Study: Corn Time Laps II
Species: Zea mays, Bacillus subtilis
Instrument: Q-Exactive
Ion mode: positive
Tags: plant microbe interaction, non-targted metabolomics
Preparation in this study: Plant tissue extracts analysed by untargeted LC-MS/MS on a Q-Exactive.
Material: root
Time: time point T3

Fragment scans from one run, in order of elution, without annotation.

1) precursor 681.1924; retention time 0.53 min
130.0496 319
170.0268 91
171.0108 326
177.0331 854
179.0480 115
196.0428 999
198.0217 261
210.0216 382
210.0507 139
251.0482 371
252.0325 92
262.0178 106
299.0701 302
317.0818 97

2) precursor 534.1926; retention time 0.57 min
120.0808 73
166.0866 63
178.0540 153
183.0332 29
196.0651 55
204.0328 69
222.0440 640
240.0545 265
351.1009 48
369.1125 999
387.1229 69

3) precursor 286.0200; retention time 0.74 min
155.0015 206
157.0168 47
173.0126 298
175.0275 44
182.9975 43
186.9912 241
201.0066 224
205.0020 70
219.0180 363
237.0283 45
244.7503 40
244.9967 771
263.0074 999
281.0151 42

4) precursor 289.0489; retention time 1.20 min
84.9600 32
90.9768 67
174.0226 66
192.0333 107
206.0490 21
215.0497 76
217.0653 180
233.0602 20
235.0757 95
243.0439 59
261.0544 999
279.0646 300

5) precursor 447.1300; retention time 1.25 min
140.0681 228
192.0335 58
217.0657 104
235.0752 83
237.2258 46
249.0615 66
261.0545 999
279.0639 405
311.0310 58
316.0601 51
402.1148 81
432.3881 60

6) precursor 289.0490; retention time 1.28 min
84.9599 36
174.0233 79
188.0390 32
192.0331 127
215.0492 70
217.0647 173
235.0751 85
243.0439 59
261.0545 999
279.0650 332

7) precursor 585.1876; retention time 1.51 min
125.0165 73
127.0326 235
285.8623 70
320.0694 333
338.0797 73
353.2018 74
379.1448 147
497.1994 62
541.1957 999

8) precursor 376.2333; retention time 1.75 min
102.0913 999
114.1768 36
123.1170 139
156.7714 32
171.7403 36
233.5199 36
376.2343 619

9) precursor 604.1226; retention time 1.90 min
170.9958 43
219.0182 203
237.0281 200
252.1006 42
261.0288 75
279.0376 58
300.0377 80
307.0329 41
347.0955 999
381.0767 44
426.0720 58
484.0765 200
502.0844 146
604.1286 370

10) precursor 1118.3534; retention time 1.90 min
85.0285 38
127.0385 26
145.0494 47
153.0544 44
166.0500 126
181.0370 71
194.0448 183
196.0605 516
212.0554 126
224.0555 999
242.0658 559
447.3462 22

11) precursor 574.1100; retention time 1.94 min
98.9753 94
170.9962 184
201.0067 203
219.0178 999
237.0282 965
261.0274 419
279.0378 640
294.0264 282
307.0331 194
312.0382 99
347.0945 274
396.0591 224
454.0651 884
472.0748 563

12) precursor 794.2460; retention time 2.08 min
137.0471 34
153.0544 48
166.0499 152
181.0370 101
194.0449 178
196.0605 587
212.0555 109
224.0556 999
242.0659 496
